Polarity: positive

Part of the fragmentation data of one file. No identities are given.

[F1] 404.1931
56.050: 75; 70.066: 382; 72.081: 252; 83.061: 75; 84.045: 1000; 84.082: 471; 86.097: 151; 89.061: 45; 95.061: 224; 97.029: 74; 102.056: 41; 110.072: 306; 119.073: 72; 124.087: 68; 129.103: 76; 130.051: 449; 134.097: 455; 136.065: 111; 140.003: 108; 152.058: 142; 156.078: 70; 167.998: 230

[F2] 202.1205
56.050: 38; 70.066: 382; 82.054: 39; 83.061: 75; 84.045: 1000; 84.082: 471; 84.960: 234; 86.097: 151; 89.061: 45; 95.061: 224; 102.056: 41; 110.072: 306; 119.073: 72; 124.087: 68; 129.103: 62; 130.051: 449; 134.097: 455; 135.100: 37; 140.003: 108; 152.058: 142; 156.078: 70; 167.998: 230

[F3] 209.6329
70.066: 382; 72.081: 252; 83.061: 75; 84.045: 1000; 84.082: 471; 84.960: 234; 85.031: 41; 86.097: 151; 89.061: 45; 95.061: 224; 97.029: 74; 110.072: 306; 119.073: 72; 124.087: 68; 129.103: 74; 130.051: 449; 134.097: 455; 136.065: 111; 140.003: 108; 152.058: 142; 156.078: 70; 167.998: 230

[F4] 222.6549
70.066: 382; 72.081: 252; 83.061: 75; 84.045: 1000; 84.082: 471; 85.031: 41; 86.097: 151; 89.061: 45; 95.061: 224; 97.029: 74; 102.056: 41; 110.072: 306; 119.073: 72; 124.087: 68; 128.987: 41; 129.103: 74; 130.051: 449; 134.097: 455; 136.065: 111; 152.058: 142; 156.078: 70; 167.998: 230

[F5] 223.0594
56.050: 75; 70.066: 382; 72.081: 252; 83.061: 75; 84.045: 1000; 84.082: 471; 84.960: 234; 86.097: 151; 89.061: 45; 95.061: 224; 102.056: 41; 110.072: 306; 119.073: 72; 124.087: 68; 129.103: 62; 130.051: 449; 134.097: 455; 136.065: 111; 140.003: 108; 152.058: 142; 156.078: 70; 167.998: 230

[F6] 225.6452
70.066: 382; 72.081: 252; 83.061: 75; 84.045: 1000; 84.082: 471; 84.960: 234; 85.031: 41; 86.097: 151; 89.061: 45; 95.061: 224; 97.029: 74; 110.072: 306; 119.073: 72; 124.087: 68; 129.103: 74; 130.051: 449; 134.097: 455; 136.065: 111; 140.003: 108; 152.058: 142; 156.078: 70; 167.998: 230

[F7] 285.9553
57.071: 15; 66.020: 63; 68.983: 153; 70.066: 67; 72.082: 12; 84.045: 16; 84.081: 286; 84.960: 1000; 89.061: 31; 102.129: 11; 110.072: 31; 129.104: 19; 155.902: 163; 185.913: 70; 203.905: 24; 229.906: 126

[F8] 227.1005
56.050: 75; 70.066: 382; 72.081: 252; 83.061: 75; 84.045: 1000; 84.082: 471; 85.031: 68; 86.097: 151; 89.061: 45; 95.061: 224; 97.029: 74; 102.056: 41; 110.072: 306; 119.050: 80; 124.087: 68; 129.103: 76; 130.051: 449; 134.097: 455; 140.003: 108; 152.058: 142; 156.078: 70; 167.998: 230

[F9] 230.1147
56.050: 75; 70.066: 382; 72.081: 252; 83.061: 75; 84.045: 1000; 84.082: 471; 86.097: 151; 89.061: 45; 95.061: 224; 97.029: 74; 102.056: 41; 110.072: 306; 119.050: 80; 124.087: 68; 129.103: 76; 130.051: 449; 134.097: 455; 136.065: 111; 140.003: 108; 152.058: 142; 156.078: 70; 167.998: 230

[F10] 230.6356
56.050: 75; 70.066: 382; 82.054: 39; 83.061: 75; 84.045: 1000; 84.082: 471; 84.960: 234; 86.097: 151; 89.061: 45; 95.061: 224; 102.056: 41; 110.072: 306; 119.073: 72; 124.087: 68; 129.103: 62; 130.051: 449; 134.097: 455; 135.100: 37; 140.003: 108; 152.058: 142; 156.078: 70; 167.998: 230

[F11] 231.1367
56.050: 75; 68.051: 53; 70.066: 382; 72.081: 252; 83.061: 75; 84.045: 1000; 84.082: 471; 86.097: 151; 89.061: 45; 95.061: 224; 97.029: 74; 110.072: 306; 119.050: 80; 124.087: 68; 129.103: 77; 130.051: 449; 134.097: 455; 136.065: 111; 140.003: 108; 152.058: 142; 156.078: 70; 167.998: 230

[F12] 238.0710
70.066: 382; 72.081: 252; 83.061: 75; 84.045: 1000; 84.082: 471; 84.960: 234; 86.097: 151; 89.061: 45; 95.061: 224; 97.029: 74; 102.056: 41; 110.072: 306; 119.073: 72; 124.087: 68; 129.103: 76; 130.051: 449; 134.097: 455; 136.065: 111; 140.003: 108; 152.058: 142; 156.078: 70; 167.998: 230
